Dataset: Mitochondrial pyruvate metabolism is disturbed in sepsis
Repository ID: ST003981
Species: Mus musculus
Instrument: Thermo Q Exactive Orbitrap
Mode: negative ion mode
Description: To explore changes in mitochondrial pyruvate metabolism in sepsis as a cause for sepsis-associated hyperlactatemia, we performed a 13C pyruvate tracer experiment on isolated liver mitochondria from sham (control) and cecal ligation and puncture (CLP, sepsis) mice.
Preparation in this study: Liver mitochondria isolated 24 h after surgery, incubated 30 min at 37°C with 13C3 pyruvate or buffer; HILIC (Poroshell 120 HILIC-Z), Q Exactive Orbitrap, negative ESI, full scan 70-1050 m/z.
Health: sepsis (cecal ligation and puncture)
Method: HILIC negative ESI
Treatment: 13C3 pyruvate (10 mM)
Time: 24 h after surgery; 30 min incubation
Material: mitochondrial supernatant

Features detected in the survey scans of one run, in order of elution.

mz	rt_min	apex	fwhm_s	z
238.968	0.78	6.9e6	3	-
208.950	0.78	6.7e6	5	-
237.971	0.78	1.9e6	3	-
157.016	0.78	1.1e6	3	-
101.061	0.78	8.0e5	25	-
158.008	0.78	7.5e5	3	-
233.867	0.79	7.0e6	4	-
177.968	0.79	5.8e6	11	-
116.921	0.79	5.0e6	3	-
232.869	0.79	3.8e6	5	-
174.954	0.79	1.7e6	12	-
211.929	0.80	1.5e6	13	-
125.024	0.80	8.1e5	19	-
271.939	0.81	3.8e6	12	-
257.924	0.86	5.2e5	11	-
161.045	0.97	2.9e6	23	1
113.024	0.97	2.1e6	23	-
303.960	0.98	1.5e6	6	1
302.962	0.98	7.6e5	5	-
353.941	0.98	5.7e5	5	-
317.975	0.99	9.1e6	26	1
316.977	0.99	4.8e6	29	1
384.964	0.99	5.0e5	17	-
435.945	0.99	4.2e5	23	-
290.952	0.99	3.2e5	17	-
385.962	1.00	7.8e5	14	-
297.025	1.00	6.4e5	22	-
180.088	1.01	5.7e6	3	-
141.014	1.01	8.1e5	5	-
399.978	1.02	3.9e6	11	1
398.980	1.02	2.6e6	11	-
400.976	1.02	9.4e5	11	-
466.969	1.02	3.3e5	10	-
480.984	1.03	1.7e6	9	-
116.972	1.03	4.3e5	11	-
236.007	1.03	3.4e5	9	-
467.966	1.04	6.6e5	10	-
469.029	1.05	5.8e6	5	1
481.982	1.05	3.2e6	9	1
291.006	1.05	2.9e6	8	1
551.032	1.05	2.6e6	5	1
373.009	1.05	2.3e6	7	1
209.004	1.05	1.7e6	9	-
633.035	1.05	1.4e6	5	1
455.012	1.05	1.3e6	6	1
715.037	1.05	1.0e6	5	1
563.986	1.05	9.8e5	6	-
127.996	1.05	8.9e5	9	-
537.016	1.05	8.3e5	6	1
562.988	1.05	6.8e5	8	-
482.979	1.05	5.1e5	9	1
645.988	1.05	5.0e5	7	1
619.020	1.05	4.9e5	5	-
198.931	1.05	4.4e5	13	-
644.991	1.05	4.3e5	6	-
797.039	1.05	4.3e5	5	1
701.022	1.05	4.1e5	5	1
727.991	1.05	3.4e5	6	1
726.993	1.05	3.2e5	6	-
142.020	1.06	5.5e6	9	1
348.140	1.06	7.9e5	8	1
177.040	1.06	7.2e5	53	-
169.048	1.06	5.3e5	8	-
512.149	1.06	3.6e5	6	-
127.001	1.07	8.9e6	11	1
430.145	1.07	5.1e5	7	-
358.993	1.07	3.6e5	8	-
276.990	1.07	3.2e5	10	-
266.138	1.08	2.0e6	9	1
184.136	1.09	4.5e6	8	1
381.007	1.09	5.8e5	7	-
166.072	1.09	5.3e5	9	-
140.121	1.09	5.1e5	9	-
237.005	1.10	6.5e5	22	-
112.986	1.10	6.1e5	32	-
183.130	1.10	5.7e5	12	-
463.011	1.10	3.3e5	6	-
119.035	1.11	1.4e6	47	-
299.005	1.11	1.4e6	10	1
89.024	1.11	9.5e5	47	-
314.977	1.11	5.5e5	28	-
99.009	1.12	1.1e6	12	-
217.002	1.14	4.3e6	5	-
156.012	1.14	3.1e6	3	-
217.002	1.17	4.1e6	24	1
161.045	1.17	2.4e6	28	-
100.934	1.17	2.2e6	25	-
113.024	1.17	1.8e6	26	1
202.987	1.17	4.2e5	29	-
143.991	1.17	3.3e5	29	-
115.921	1.18	8.7e6	3	-
158.939	1.18	8.1e6	11	-
201.025	1.18	8.0e5	30	1
233.867	1.18	4.8e5	28	-
222.955	1.18	3.0e5	28	-
114.056	1.19	3.9e6	33	-
156.012	1.19	3.2e6	26	-
115.921	1.21	7.8e6	4	-
99.009	1.22	9.3e5	2	-
156.103	1.30	2.8e6	33	-
184.136	1.30	1.9e6	6	-
159.939	1.30	9.7e5	26	1
302.232	1.30	3.8e5	29	-
156.945	1.31	4.2e5	26	-
184.136	1.34	1.8e6	4	-
201.957	1.34	4.6e5	26	-
232.975	1.35	3.4e6	23	1
207.967	1.41	9.6e5	29	-
249.977	1.42	2.0e6	29	-
115.921	1.43	7.0e6	9	-
177.968	1.43	1.5e6	22	-
174.954	1.43	5.0e5	28	-
221.957	1.44	2.0e6	28	-
220.960	1.44	9.0e5	28	-
291.987	1.44	6.0e5	30	-
94.030	1.47	1.3e6	47	-
211.929	1.47	5.4e5	25	-
155.002	1.48	2.3e6	30	-
271.939	1.49	1.8e6	26	-
316.115	1.50	3.7e5	4	-
172.958	1.50	3.6e5	5	-
186.100	1.52	8.1e6	2	1
246.120	1.52	4.7e6	4	1
222.076	1.52	1.7e6	4	-
232.105	1.52	1.5e6	4	1
124.066	1.52	1.3e6	4	-
185.093	1.52	1.2e6	4	-
177.965	1.52	8.8e5	4	-
249.095	1.52	7.2e5	4	-
117.049	1.52	6.3e5	4	-
303.037	1.52	6.2e5	4	-
224.073	1.52	5.4e5	4	-
167.083	1.52	5.3e5	4	-
328.122	1.52	4.7e5	4	-
373.206	1.52	3.7e5	2	-
92.043	1.52	3.6e5	4	-
302.039	1.52	3.6e5	4	-
93.049	1.52	3.5e5	4	-
89.926	1.52	3.5e5	6	-
168.089	1.52	3.4e5	4	-
241.004	1.52	3.2e5	4	-
245.114	1.52	3.1e5	4	-
115.921	1.54	6.5e6	3	-
369.923	1.54	5.2e5	26	-
411.934	1.54	4.1e5	19	-
412.932	1.54	3.1e5	18	-
370.921	1.55	6.6e5	25	-
469.117	1.56	4.8e5	3	-
540.050	1.56	3.3e5	2	-
483.132	1.57	4.1e6	3	1
457.049	1.57	2.7e6	3	-
423.110	1.57	5.9e5	4	-
397.027	1.57	3.8e5	11	-
458.046	1.58	4.4e6	11	1
75.916	1.58	2.1e6	2	-
517.070	1.58	1.3e6	3	1
398.025	1.58	7.1e5	11	-
431.023	1.58	4.0e5	12	-
765.226	1.59	2.3e6	10	1
825.247	1.59	6.0e5	10	1
721.197	1.59	4.9e5	6	1
429.124	1.60	2.2e6	7	1
402.116	1.60	4.4e5	3	-
76.028	1.61	4.1e6	4	-
76.027	1.61	2.6e6	4	-
719.200	1.61	1.7e6	6	-
443.139	1.61	8.8e5	6	1
464.140	1.61	7.6e5	6	1
684.197	1.61	7.5e5	4	-
500.234	1.61	5.8e5	13	1
100.284	1.61	5.3e5	6	-
681.208	1.61	4.9e5	4	-
170.809	1.61	4.7e5	4	-
684.252	1.61	4.6e5	3	-
384.113	1.61	4.1e5	5	-
399.113	1.61	3.9e5	3	-
463.129	1.61	3.8e5	5	-
85.279	1.61	3.5e5	5	-
457.155	1.61	3.2e5	6	-
417.123	1.62	5.4e6	6	1
459.043	1.62	5.2e6	13	1
433.119	1.62	2.7e6	5	1
729.229	1.62	1.6e6	5	1
445.155	1.62	1.3e6	6	1
388.108	1.62	1.1e6	5	-
89.024	1.62	1.0e6	7	-
82.586	1.62	7.6e5	4	-
441.124	1.62	7.0e5	7	-
736.134	1.62	5.6e5	6	1
82.585	1.62	3.8e5	3	-
415.108	1.63	2.0e6	5	-
431.139	1.63	1.3e6	6	1
432.134	1.63	6.7e5	6	-
445.118	1.63	5.7e5	6	-
740.141	1.64	4.1e6	7	1
739.143	1.64	2.3e6	9	-
94.030	1.64	1.2e6	5	-
720.204	1.64	5.8e5	6	-
101.024	1.65	2.1e6	6	-
75.916	1.66	6.2e6	2	-
